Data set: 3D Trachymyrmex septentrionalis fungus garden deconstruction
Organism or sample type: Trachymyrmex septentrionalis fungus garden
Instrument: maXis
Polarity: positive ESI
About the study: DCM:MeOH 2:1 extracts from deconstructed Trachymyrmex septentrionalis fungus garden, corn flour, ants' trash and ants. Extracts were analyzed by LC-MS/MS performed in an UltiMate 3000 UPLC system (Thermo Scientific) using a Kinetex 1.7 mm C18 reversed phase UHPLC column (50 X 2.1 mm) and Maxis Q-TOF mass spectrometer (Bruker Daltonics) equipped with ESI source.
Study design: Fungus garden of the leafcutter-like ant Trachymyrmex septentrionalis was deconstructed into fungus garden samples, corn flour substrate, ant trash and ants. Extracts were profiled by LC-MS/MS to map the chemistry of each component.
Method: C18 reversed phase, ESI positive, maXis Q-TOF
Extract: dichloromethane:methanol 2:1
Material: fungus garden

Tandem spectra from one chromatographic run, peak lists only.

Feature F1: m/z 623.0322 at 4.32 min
[289.9431,7]
[331.9543,12]
[351.9605,9]
[393.9708,23]
[413.9774,15]
[415.9727,13]
[455.9872,20]
[457.9843,6]
[475.9942,24]
[477.9896,38]
[540.0059,100]
[541.0093,12]
[558.0161,34]
[623.0316,95]

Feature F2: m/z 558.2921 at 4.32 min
[154.1299,13]
[185.0947,5]
[198.1240,11]
[198.1890,4]
[199.1281,6]
[301.1486,4]
[321.1874,5]
[369.2307,4]
[408.2390,46]
[409.2395,15]
[426.2484,100]
[427.2515,21]
[497.2651,4]
[556.2941,7]

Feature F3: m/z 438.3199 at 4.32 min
[123.1206,6]
[146.0989,6]
[189.0936,7]
[195.1399,19]
[207.1182,11]
[209.1314,6]
[282.1600,6]
[298.2019,60]
[299.2034,9]
[338.2326,100]
[339.2374,23]
[364.2506,6]
[423.3098,6]
[438.3200,44]

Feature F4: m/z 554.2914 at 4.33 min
[95.0616,12]
[139.0508,8]
[153.1265,9]
[154.1350,42]
[184.0735,10]
[197.1195,9]
[198.1237,100]
[198.1836,5]
[199.1244,13]
[202.0481,4]
[212.0985,6]
[387.2581,9]
[426.2476,8]
[449.2142,6]

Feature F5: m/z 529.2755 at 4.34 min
[102.0914,3]
[116.0723,2]
[122.0358,2]
[127.0347,2]
[185.0994,4]
[203.1160,2]
[243.0713,2]
[249.1259,2]
[277.1755,4]
[403.2105,41]
[404.2137,10]
[526.2784,3]
[527.3333,3]
[529.2777,100]

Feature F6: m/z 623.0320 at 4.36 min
[289.9439,7]
[331.9530,12]
[351.9590,9]
[393.9705,22]
[413.9768,16]
[415.9724,13]
[455.9874,19]
[457.9817,7]
[475.9935,21]
[477.9887,40]
[540.0058,100]
[541.0081,12]
[558.0164,36]
[623.0310,99]

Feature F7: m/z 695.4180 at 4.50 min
[167.1452,2]
[183.0791,2]
[183.1726,2]
[184.0771,4]
[218.1330,2]
[353.2308,3]
[413.2034,2]
[475.2588,3]
[495.1597,2]
[495.2573,5]
[496.2354,2]
[622.0278,4]
[677.4033,10]
[695.4183,100]

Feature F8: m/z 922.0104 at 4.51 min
[240.1059,7]
[298.1327,8]
[299.2037,9]
[302.1630,6]
[310.1447,7]
[315.1911,6]
[349.1994,8]
[408.1670,6]
[411.1891,6]
[431.2118,7]
[644.0149,15]
[672.2763,7]
[789.9943,8]
[922.0173,100]

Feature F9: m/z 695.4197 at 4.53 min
[110.0963,6]
[157.0320,6]
[184.0704,8]
[185.0961,8]
[187.1155,12]
[210.1032,6]
[217.1145,10]
[220.1043,14]
[269.1702,7]
[512.1270,7]
[638.4166,8]
[682.2637,8]
[693.4139,12]
[695.4208,100]

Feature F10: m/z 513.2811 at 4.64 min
[151.0741,6]
[184.0756,6]
[192.0987,5]
[202.1039,5]
[271.0663,7]
[313.3425,5]
[317.1288,7]
[321.1784,6]
[387.2124,53]
[388.2090,6]
[451.2759,5]
[495.2828,5]
[511.2696,12]
[513.2795,100]

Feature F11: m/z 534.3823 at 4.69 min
[184.0746,43]
[185.0769,13]
[213.1258,12]
[213.1597,23]
[226.1181,11]
[237.1029,11]
[242.1728,28]
[253.1643,13]
[277.1418,100]
[277.1726,40]
[278.1465,47]
[279.1448,12]
[443.2046,12]
[467.2063,12]

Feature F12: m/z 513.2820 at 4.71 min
[120.0821,6]
[184.0726,4]
[223.0967,3]
[225.1563,3]
[270.1508,4]
[387.2139,42]
[388.2157,18]
[453.2631,4]
[469.2848,4]
[495.3009,4]
[495.3417,3]
[511.2569,5]
[511.3279,3]
[513.2802,100]

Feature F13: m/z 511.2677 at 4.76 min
[127.0186,6]
[130.0691,7]
[184.0700,14]
[184.0928,8]
[185.0955,11]
[189.0939,8]
[197.0959,7]
[225.1207,8]
[298.0882,8]
[387.2106,13]
[403.2056,27]
[404.2108,16]
[437.2391,9]
[511.2677,100]

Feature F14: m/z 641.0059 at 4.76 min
[107.0928,11]
[186.1049,10]
[186.1259,14]
[187.1452,14]
[231.1749,11]
[268.1483,10]
[283.1705,11]
[293.2100,11]
[330.0982,19]
[333.1543,12]
[483.3053,14]
[517.9982,11]
[602.0258,100]
[603.0229,22]

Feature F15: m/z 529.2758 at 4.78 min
[111.0869,8]
[184.0880,12]
[185.1004,10]
[196.1214,8]
[202.0977,8]
[231.1317,8]
[273.1004,11]
[341.2081,10]
[355.1889,13]
[355.2289,10]
[356.2343,8]
[509.3269,8]
[512.2676,8]
[529.2761,100]

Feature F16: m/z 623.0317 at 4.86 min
[289.9431,7]
[331.9542,13]
[351.9598,9]
[393.9699,25]
[413.9761,16]
[415.9715,14]
[455.9867,21]
[457.9813,6]
[475.9933,23]
[477.9889,37]
[540.0057,100]
[541.0085,12]
[558.0159,35]
[623.0314,88]

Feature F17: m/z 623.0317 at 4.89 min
[289.9439,8]
[331.9541,13]
[351.9592,8]
[393.9704,23]
[413.9774,15]
[415.9726,15]
[455.9881,22]
[457.9840,7]
[475.9941,25]
[477.9893,38]
[540.0068,100]
[541.0095,10]
[558.0169,33]
[623.0331,83]

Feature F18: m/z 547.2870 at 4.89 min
[184.0748,4]
[186.1077,3]
[193.0838,12]
[205.0800,7]
[206.1282,15]
[261.1481,16]
[275.0878,4]
[277.1781,7]
[305.0978,4]
[443.2359,7]
[444.2506,4]
[459.2347,16]
[460.2399,3]
[547.2875,100]

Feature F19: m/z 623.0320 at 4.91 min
[289.9436,7]
[331.9544,12]
[351.9597,9]
[393.9698,24]
[413.9759,15]
[415.9715,14]
[455.9886,21]
[457.9855,8]
[475.9923,24]
[477.9895,41]
[540.0062,100]
[541.0083,12]
[558.0163,33]
[623.0319,88]

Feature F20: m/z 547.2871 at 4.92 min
[184.0789,13]
[185.0977,9]
[193.0848,16]
[202.1095,9]
[205.0864,9]
[207.1313,10]
[261.1472,16]
[363.1682,14]
[459.2359,30]
[460.2427,8]
[494.0096,7]
[506.3368,10]
[545.2714,10]
[547.2833,100]

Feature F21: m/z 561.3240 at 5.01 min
[159.1182,2]
[186.1063,2]
[213.1194,2]
[277.0953,3]
[291.2016,2]
[305.1570,9]
[345.1569,2]
[363.1618,39]
[364.1643,5]
[487.3002,2]
[503.3210,7]
[504.3029,2]
[545.3135,2]
[561.3240,100]

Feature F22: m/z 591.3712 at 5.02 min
[239.1372,1]
[285.1391,1]
[349.1828,3]
[398.2287,1]
[407.1878,24]
[408.1928,4]
[409.1985,1]
[515.3540,3]
[533.3658,5]
[534.3716,2]
[573.3593,49]
[574.3633,14]
[575.3672,3]
[591.3695,100]

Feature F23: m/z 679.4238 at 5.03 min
[147.0691,1]
[184.0702,1]
[185.0968,1]
[437.2322,1]
[495.2404,5]
[552.2585,1]
[603.4064,1]
[621.4150,2]
[622.0452,1]
[661.4113,15]
[662.4152,6]
[663.3914,1]
[663.4471,1]
[679.4235,100]

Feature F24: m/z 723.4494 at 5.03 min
[184.0735,1]
[539.2665,3]
[665.4416,2]
[666.4476,1]
[705.4392,8]
[706.4399,3]
[707.4440,1]
[723.4499,100]

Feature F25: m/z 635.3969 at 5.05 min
[133.0894,1]
[393.2098,1]
[451.2154,9]
[452.2225,1]
[559.3755,1]
[560.3895,1]
[577.3867,3]
[578.3914,1]
[617.3864,26]
[618.3880,6]
[619.3936,2]
[633.3752,1]
[635.3970,100]

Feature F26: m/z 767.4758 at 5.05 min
[177.1096,1]
[184.0734,1]
[378.2389,1]
[379.2152,1]
[397.2175,1]
[411.2415,1]
[562.3268,1]
[563.3127,1]
[583.2979,2]
[709.4705,2]
[749.4686,6]
[750.4733,1]
[765.4585,1]
[767.4759,100]

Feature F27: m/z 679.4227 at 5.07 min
[103.0402,1]
[133.0878,1]
[495.2411,5]
[496.2454,1]
[497.2431,1]
[603.4076,1]
[621.4170,4]
[622.0284,1]
[622.4200,1]
[661.4113,15]
[662.4146,5]
[663.4168,1]
[679.4225,100]

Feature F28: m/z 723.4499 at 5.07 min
[198.1280,1]
[539.2678,2]
[540.2782,1]
[665.4446,1]
[705.4399,7]
[706.4395,3]
[707.4423,1]
[723.4500,100]

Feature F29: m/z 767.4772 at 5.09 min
[147.0651,1]
[583.2845,1]
[584.3065,1]
[709.4847,1]
[749.4639,6]
[750.4698,2]
[767.4769,100]

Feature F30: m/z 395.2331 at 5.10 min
[103.0418,100]
[103.0816,27]
[131.0710,59]
[133.0854,70]
[155.0975,29]
[186.0981,28]
[202.1105,61]
[209.1403,31]
[223.0933,38]
[238.1845,37]
[278.1790,35]
[337.2018,36]
[355.1938,29]
[363.1805,40]

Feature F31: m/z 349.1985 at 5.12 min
[98.9896,4]
[145.0508,6]
[150.0967,5]
[158.1013,5]
[166.1571,4]
[202.1091,8]
[209.0279,5]
[209.0788,98]
[210.0861,10]
[214.0007,5]
[223.1485,5]
[255.0969,5]
[331.1587,6]
[349.1985,100]

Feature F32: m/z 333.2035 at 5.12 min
[102.0975,4]
[106.0436,3]
[123.1173,4]
[131.0491,3]
[131.0795,4]
[145.0523,6]
[160.1206,4]
[202.1174,8]
[212.1110,4]
[223.1112,4]
[235.1268,3]
[317.2047,4]
[331.2065,4]
[333.2008,100]

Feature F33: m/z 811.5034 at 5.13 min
[184.0712,4]
[213.1262,3]
[333.2035,15]
[334.2066,4]
[349.1952,5]
[453.1869,7]
[497.2773,3]
[497.3324,3]
[498.2760,3]
[499.2975,19]
[501.3442,3]
[642.3946,3]
[793.4898,4]
[811.4999,100]

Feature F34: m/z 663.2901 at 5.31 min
[95.0882,5]
[155.0099,8]
[333.2046,11]
[334.2038,6]
[335.2177,5]
[337.2736,100]
[338.2753,26]
[339.2817,4]
[349.1692,5]
[349.1928,5]
[355.1868,7]
[367.1784,12]
[368.1860,5]
[371.2074,5]

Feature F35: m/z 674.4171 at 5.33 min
[142.0181,3]
[186.0697,3]
[201.0931,16]
[202.0981,5]
[245.0828,100]
[246.0866,14]
[247.0864,6]
[261.1104,33]
[262.1146,5]
[332.1876,3]
[347.1808,10]
[349.1968,40]
[350.2003,8]
[367.1777,8]

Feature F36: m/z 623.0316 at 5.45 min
[289.9452,6]
[331.9526,11]
[351.9600,8]
[393.9706,22]
[413.9771,14]
[415.9720,15]
[455.9892,19]
[457.9838,6]
[475.9933,23]
[477.9890,38]
[540.0059,96]
[541.0103,11]
[558.0167,30]
[623.0311,100]

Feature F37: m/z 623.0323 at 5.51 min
[289.9444,7]
[331.9548,10]
[351.9619,7]
[393.9716,23]
[413.9766,13]
[415.9738,14]
[455.9885,19]
[457.9855,5]
[475.9947,20]
[477.9898,35]
[540.0078,97]
[541.0094,11]
[558.0189,30]
[623.0339,100]

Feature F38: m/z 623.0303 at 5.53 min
[289.9435,6]
[331.9550,10]
[351.9608,9]
[393.9706,20]
[413.9785,14]
[415.9743,12]
[455.9881,17]
[457.9830,6]
[475.9950,21]
[477.9919,37]
[540.0075,95]
[541.0111,12]
[558.0188,33]
[623.0341,100]

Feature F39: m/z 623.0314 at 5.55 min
[289.9441,6]
[331.9535,11]
[351.9608,7]
[393.9707,19]
[413.9771,14]
[415.9737,14]
[455.9880,16]
[457.9860,6]
[475.9934,22]
[477.9889,38]
[540.0064,91]
[541.0095,12]
[558.0179,30]
[623.0342,100]

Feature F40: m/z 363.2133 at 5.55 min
[102.0930,6]
[105.0700,5]
[119.0835,5]
[123.1165,6]
[145.1000,5]
[153.0133,5]
[177.0099,5]
[197.0795,8]
[278.1849,6]
[313.1754,15]
[314.1816,6]
[345.1953,7]
[346.1989,14]
[363.2104,100]

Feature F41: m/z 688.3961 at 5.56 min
[95.0606,5]
[154.1350,40]
[184.0730,10]
[198.1235,100]
[199.1279,11]
[200.0864,42]
[201.0922,12]
[202.1019,12]
[244.0764,12]
[347.1497,4]
[363.2139,5]
[365.1652,5]
[397.1898,7]
[644.4019,4]

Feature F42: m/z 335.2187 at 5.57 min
[95.0871,7]
[96.0539,6]
[97.0698,5]
[102.0885,6]
[105.0353,5]
[122.0566,5]
[123.1229,8]
[127.0319,9]
[133.1038,15]
[145.0510,8]
[186.1034,5]
[202.1085,9]
[333.1964,8]
[335.2172,100]

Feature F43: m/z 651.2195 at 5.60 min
[263.1807,3]
[335.2172,38]
[336.2231,21]
[337.1036,100]
[337.2315,9]
[337.2831,6]
[338.1067,18]
[392.3142,6]
[406.3238,4]
[407.3331,3]
[473.1985,4]
[475.2091,4]
[517.3776,6]
[518.3775,5]

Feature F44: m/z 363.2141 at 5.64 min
[102.0845,5]
[119.0888,12]
[123.1197,6]
[126.0553,5]
[145.0497,8]
[157.0201,5]
[171.0323,5]
[202.1084,18]
[217.1295,5]
[223.0554,5]
[245.0462,5]
[343.2824,5]
[348.1297,6]
[363.2195,100]

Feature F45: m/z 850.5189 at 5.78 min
[146.9832,53]
[164.9897,2]
[184.0760,5]
[337.2722,22]
[338.2804,8]
[359.2539,7]
[393.2784,3]
[483.2480,93]
[484.2517,20]
[485.2612,5]
[522.2707,2]
[542.3211,100]
[543.3214,30]
[544.3356,5]

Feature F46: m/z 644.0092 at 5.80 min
[130.0665,3]
[140.0641,3]
[157.0746,7]
[184.0794,3]
[203.0828,100]
[203.1481,3]
[204.0850,16]
[256.1615,2]
[331.1859,5]
[332.3121,4]
[333.2008,25]
[334.2087,3]
[335.2179,30]
[336.2411,3]

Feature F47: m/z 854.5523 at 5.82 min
[104.1085,31]
[105.1120,3]
[146.9823,7]
[184.0762,4]
[337.2734,3]
[439.2156,1]
[483.2480,100]
[484.2534,27]
[485.2515,8]
[520.3376,2]
[542.2583,3]
[542.3218,97]
[543.3242,33]
[544.3250,8]

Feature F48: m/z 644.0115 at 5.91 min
[127.0335,19]
[184.0771,20]
[185.0984,17]
[186.1060,59]
[187.1087,17]
[203.0807,13]
[230.0959,100]
[231.1006,22]
[256.1725,11]
[280.1801,12]
[333.1553,10]
[333.2076,34]
[602.0231,18]
[644.0118,15]

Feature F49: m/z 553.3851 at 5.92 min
[142.1234,6]
[168.1754,39]
[194.1188,11]
[222.1874,43]
[223.1871,7]
[224.2005,21]
[268.1883,12]
[307.2754,10]
[309.2888,7]
[325.2087,9]
[353.2778,14]
[381.2737,100]
[382.2786,25]
[383.2834,8]

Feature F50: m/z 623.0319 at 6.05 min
[331.9531,9]
[351.9592,6]
[353.9546,5]
[393.9695,18]
[413.9768,11]
[415.9724,13]
[455.9868,17]
[457.9817,6]
[475.9937,21]
[477.9882,33]
[540.0059,90]
[541.0081,10]
[558.0169,29]
[623.0317,100]

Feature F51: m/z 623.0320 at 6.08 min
[289.9416,6]
[331.9536,10]
[351.9615,8]
[393.9697,22]
[413.9781,13]
[415.9721,11]
[455.9882,19]
[457.9826,6]
[475.9933,19]
[477.9873,37]
[540.0054,88]
[541.0085,10]
[558.0160,29]
[623.0306,100]

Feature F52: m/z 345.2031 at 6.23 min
[100.1124,7]
[102.0933,12]
[105.0375,100]
[105.0719,7]
[106.0401,11]
[119.0852,6]
[157.0515,7]
[163.0755,45]
[175.1128,7]
[175.1460,7]
[202.1050,15]
[214.1618,7]
[284.2466,7]
[345.2008,73]

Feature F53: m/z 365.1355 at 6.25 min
[123.1242,14]
[145.0476,14]
[169.1087,6]
[184.0703,8]
[202.1018,15]
[202.1589,6]
[203.1073,11]
[204.1129,6]
[243.0986,8]
[278.1613,6]
[283.2729,10]
[284.2671,11]
[340.3258,8]
[365.1358,100]

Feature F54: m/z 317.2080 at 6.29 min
[121.0748,5]
[127.0377,3]
[133.0799,4]
[135.1256,4]
[144.0699,5]
[145.0535,4]
[154.0145,7]
[157.1042,5]
[175.1454,6]
[179.1042,5]
[213.0456,4]
[221.1479,5]
[240.1386,4]
[317.2086,100]

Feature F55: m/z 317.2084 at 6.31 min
[107.0507,10]
[121.0640,8]
[122.0319,8]
[141.0619,8]
[145.0468,16]
[157.0863,7]
[163.1153,14]
[174.0543,10]
[185.0918,12]
[202.1061,7]
[231.1365,7]
[260.0619,11]
[310.1787,8]
[317.2068,100]

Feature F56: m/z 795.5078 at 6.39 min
[103.0409,1]
[317.2047,2]
[318.2202,2]
[319.2191,1]
[453.2867,1]
[497.2880,8]
[498.2897,5]
[499.2898,2]
[501.3166,1]
[627.3163,1]
[729.4465,1]
[730.4358,1]
[737.4911,2]
[795.5082,100]

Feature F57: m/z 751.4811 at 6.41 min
[103.0386,1]
[133.0838,1]
[184.0741,1]
[310.1684,1]
[583.2936,1]
[584.2916,1]
[693.4766,1]
[751.4825,100]

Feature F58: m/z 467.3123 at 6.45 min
[102.0949,1]
[123.0787,1]
[161.0998,1]
[187.1095,1]
[231.1004,1]
[283.1371,1]
[307.2633,3]
[340.3088,1]
[364.3137,3]
[365.3163,1]
[447.2976,1]
[449.2986,5]
[465.2964,11]
[467.3120,100]

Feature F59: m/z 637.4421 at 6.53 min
[184.0756,16]
[202.1126,6]
[209.1309,7]
[291.1435,6]
[293.2201,8]
[319.2036,7]
[333.1631,6]
[341.2035,100]
[342.2047,10]
[345.2007,6]
[353.2045,8]
[391.3036,5]
[495.2551,6]
[534.3212,6]

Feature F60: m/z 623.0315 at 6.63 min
[289.9436,7]
[331.9530,11]
[351.9591,9]
[393.9701,25]
[413.9760,15]
[415.9735,13]
[455.9868,21]
[457.9857,8]
[475.9941,26]
[477.9890,39]
[540.0062,100]
[541.0074,12]
[558.0161,35]
[623.0320,93]

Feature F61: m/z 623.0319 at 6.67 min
[289.9420,6]
[331.9542,7]
[351.9592,7]
[393.9694,17]
[413.9761,15]
[415.9734,12]
[455.9850,17]
[457.9804,6]
[475.9912,20]
[477.9896,36]
[540.0050,90]
[541.0080,10]
[558.0178,30]
[623.0314,100]

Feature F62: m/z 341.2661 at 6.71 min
[99.0462,5]
[123.1192,6]
[155.1186,5]
[161.0943,3]
[198.1105,3]
[202.1095,4]
[241.1468,4]
[258.1727,7]
[281.8975,3]
[283.2633,23]
[284.2368,4]
[284.2776,4]
[289.2864,5]
[341.2643,100]

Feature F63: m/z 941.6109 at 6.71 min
[282.2807,4]
[465.2935,11]
[467.3100,50]
[468.3176,15]
[469.3258,4]
[481.2936,4]
[483.3065,8]
[495.2681,3]
[497.2848,100]
[498.2914,39]
[499.2833,11]
[501.3252,4]
[682.6295,6]
[683.6320,3]

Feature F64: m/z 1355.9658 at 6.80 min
[265.1620,4]
[463.2794,3]
[465.2986,31]
[466.2952,10]
[467.2596,6]
[467.3120,100]
[468.3146,33]
[469.3362,5]
[481.2813,4]
[485.3203,4]
[486.3296,3]
[911.6351,13]
[912.6404,11]
[913.6416,8]

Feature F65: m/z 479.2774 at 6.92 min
[185.0945,4]
[251.0467,4]
[307.1065,5]
[308.1050,6]
[309.1104,4]
[337.1585,5]
[337.2713,3]
[353.2071,65]
[354.2097,13]
[355.2121,3]
[364.1789,4]
[371.2122,5]
[477.2986,4]
[479.2753,100]

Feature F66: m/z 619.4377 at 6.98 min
[331.9531,13]
[351.9585,9]
[353.9547,6]
[393.9693,22]
[413.9729,13]
[415.9696,15]
[455.9863,17]
[457.9830,7]
[475.9919,22]
[477.9888,33]
[540.0052,100]
[541.0109,8]
[558.0164,32]
[619.4374,79]

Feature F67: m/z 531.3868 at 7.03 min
[112.0492,2]
[117.0979,2]
[135.0813,2]
[219.1379,3]
[251.0464,13]
[307.0752,3]
[307.1101,10]
[325.1118,2]
[363.1712,26]
[370.3275,4]
[419.2356,4]
[475.2978,3]
[528.3199,2]
[531.3869,100]

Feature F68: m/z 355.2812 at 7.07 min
[95.0858,4]
[117.0779,2]
[123.1156,3]
[149.0617,3]
[268.3013,2]
[282.3174,3]
[285.3299,2]
[296.3305,40]
[297.3268,7]
[298.3475,2]
[311.2958,5]
[338.3782,46]
[339.3798,10]
[355.2806,100]

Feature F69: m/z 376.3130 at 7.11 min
[102.0942,79]
[123.1177,39]
[128.1097,10]
[157.1044,11]
[171.1192,7]
[202.1069,13]
[302.1951,60]
[303.1980,7]
[311.2917,80]
[312.2974,14]
[368.3512,100]
[369.3542,20]
[370.3726,7]
[374.3058,13]

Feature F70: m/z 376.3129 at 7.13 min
[102.0940,82]
[123.1191,53]
[128.1090,8]
[145.0540,9]
[157.1015,24]
[159.1196,17]
[202.1096,17]
[237.1627,9]
[249.1636,9]
[302.1949,41]
[311.2935,68]
[312.2980,18]
[368.3521,100]
[369.3527,18]

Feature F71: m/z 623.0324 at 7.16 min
[289.9413,6]
[331.9538,11]
[351.9618,9]
[393.9718,22]
[413.9731,14]
[415.9720,14]
[455.9862,19]
[457.9845,7]
[475.9933,22]
[477.9879,38]
[540.0057,91]
[541.0111,11]
[558.0182,30]
[623.0352,100]

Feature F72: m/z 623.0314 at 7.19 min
[289.9429,6]
[331.9533,9]
[351.9595,8]
[393.9703,18]
[413.9764,12]
[415.9729,15]
[455.9876,18]
[457.9835,6]
[475.9935,18]
[477.9890,36]
[540.0054,93]
[541.0109,11]
[558.0162,28]
[623.0320,100]

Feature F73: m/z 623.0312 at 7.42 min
[289.9431,7]
[331.9534,12]
[351.9612,8]
[393.9702,21]
[413.9768,13]
[415.9725,13]
[455.9875,18]
[457.9832,6]
[475.9946,20]
[477.9895,38]
[540.0069,96]
[541.0112,12]
[558.0159,30]
[623.0320,100]

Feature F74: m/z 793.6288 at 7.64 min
[124.9998,4]
[178.1186,4]
[184.0736,100]
[185.0768,11]
[186.0800,5]
[206.1514,2]
[220.1647,2]
[221.1782,7]
[222.1830,3]
[250.1773,20]
[251.1857,2]
[266.1684,5]
[362.2958,2]
[406.2940,2]

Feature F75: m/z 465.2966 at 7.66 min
[121.0672,3]
[124.1242,3]
[137.0977,5]
[150.0694,3]
[185.0768,3]
[216.1823,3]
[219.1386,3]
[262.2600,3]
[264.2706,3]
[352.3930,4]
[356.2306,4]
[463.2566,3]
[463.3104,4]
[465.2953,100]

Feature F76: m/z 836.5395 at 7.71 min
[206.1512,13]
[221.1734,48]
[250.1778,69]
[251.1812,13]
[266.1721,22]
[449.3013,16]
[651.4624,34]
[652.4630,14]
[653.4766,100]
[654.4807,38]
[655.4847,13]
[777.4703,48]
[778.4725,22]
[836.5460,15]

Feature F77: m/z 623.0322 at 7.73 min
[269.9390,8]
[331.9561,10]
[351.9611,8]
[353.9554,8]
[393.9732,21]
[413.9778,14]
[415.9746,16]
[455.9900,20]
[475.9954,24]
[477.9904,42]
[540.0089,100]
[541.0107,16]
[558.0168,37]
[623.0353,98]

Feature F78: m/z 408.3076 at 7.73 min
[145.1032,9]
[164.1095,10]
[173.0961,76]
[175.1113,12]
[178.1216,10]
[183.1183,10]
[187.1099,8]
[191.1065,100]
[192.1381,9]
[211.1474,10]
[213.1331,8]
[250.1790,44]
[267.1783,10]
[393.3130,12]

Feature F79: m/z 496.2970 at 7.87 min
[139.1161,3]
[163.0704,3]
[173.0797,3]
[355.2238,49]
[356.2252,15]
[357.2273,3]
[371.2157,3]
[396.3888,5]
[452.3175,3]
[464.2805,2]
[494.3578,4]
[494.4879,4]
[494.5640,18]
[496.3030,100]

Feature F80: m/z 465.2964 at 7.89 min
[149.1011,2]
[168.1371,6]
[190.1198,2]
[214.2513,2]
[232.1341,2]
[250.1428,7]
[251.1385,2]
[314.1021,3]
[357.2380,48]
[358.2393,10]
[417.2656,4]
[449.3907,2]
[463.2905,3]
[465.2935,100]

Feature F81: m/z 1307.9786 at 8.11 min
[451.3168,100]
[452.3205,30]
[453.3241,4]
[469.3276,23]
[470.3305,7]
[471.3342,1]
[879.6460,7]
[880.6508,5]
[881.6522,1]

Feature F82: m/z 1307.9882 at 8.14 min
[449.3069,1]
[451.3159,100]
[452.3220,35]
[453.3195,5]
[454.3206,1]
[469.3259,23]
[470.3326,6]
[471.3423,2]
[492.3435,3]
[493.3488,1]
[575.5089,4]
[879.6355,5]
[880.6442,2]
[881.6599,1]

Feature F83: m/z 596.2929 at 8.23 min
[109.1054,5]
[119.0831,4]
[154.0173,4]
[309.3230,6]
[312.3211,6]
[345.2911,4]
[497.2803,6]
[592.6717,24]
[593.3367,8]
[593.6769,92]
[594.4119,6]
[594.6172,10]
[594.6760,32]
[596.2928,100]

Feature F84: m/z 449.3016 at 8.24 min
[105.0755,28]
[107.0439,25]
[109.1017,24]
[121.1044,26]
[149.1381,39]
[266.1047,27]
[284.3238,48]
[292.3026,25]
[325.1914,29]
[402.3073,33]
[405.3190,36]
[447.3318,36]
[447.3786,35]
[449.2990,100]

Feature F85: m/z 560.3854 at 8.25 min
[197.0378,4]
[291.0792,15]
[292.0846,4]
[347.1414,47]
[348.1488,12]
[403.1513,4]
[403.2018,100]
[404.2060,29]
[448.2679,8]
[459.2645,46]
[460.2673,16]
[515.3275,21]
[516.3338,8]
[560.3922,14]

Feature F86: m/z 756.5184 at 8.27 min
[125.0009,2]
[149.1349,2]
[184.0736,100]
[185.0757,4]
[263.2379,2]
[279.2297,3]
[306.2805,2]
[337.2723,3]
[353.2695,2]
[573.4872,3]
[575.5044,12]
[615.4993,15]
[616.5014,8]
[617.5881,3]

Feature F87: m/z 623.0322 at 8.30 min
[331.9533,14]
[351.9595,9]
[353.9518,7]
[393.9684,23]
[413.9755,16]
[415.9725,14]
[455.9849,24]
[475.9923,23]
[477.9863,40]
[540.0050,100]
[541.0071,14]
[558.0129,34]
[620.7070,9]
[623.0315,99]

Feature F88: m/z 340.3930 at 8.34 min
[123.1189,2]
[134.0964,8]
[135.0999,4]
[155.0276,1]
[185.1351,1]
[234.8881,1]
[256.2560,1]
[267.1883,1]
[268.2018,1]
[298.3077,2]
[338.2856,21]
[338.3391,1]
[338.3756,1]
[340.3944,100]

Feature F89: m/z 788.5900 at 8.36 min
[138.0919,14]
[156.1026,5]
[184.0735,100]
[185.0772,7]
[257.2270,7]
[273.2205,5]
[274.2512,6]
[275.2353,7]
[278.2480,5]
[290.2475,10]
[292.2621,5]
[300.2903,17]
[308.2575,7]
[574.5195,4]

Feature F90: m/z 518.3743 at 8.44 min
[249.0668,6]
[305.1297,29]
[306.1333,6]
[361.1926,100]
[362.1949,23]
[363.1964,2]
[417.2557,36]
[418.2583,9]
[419.2613,1]
[473.3177,11]
[474.3214,3]

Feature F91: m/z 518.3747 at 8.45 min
[123.1190,1]
[184.0717,2]
[249.0687,10]
[250.0753,1]
[305.1287,40]
[306.1324,4]
[361.1920,100]
[362.1963,21]
[363.1883,4]
[417.2541,29]
[418.2585,11]
[473.3139,8]
[474.3172,3]
[516.4058,1]
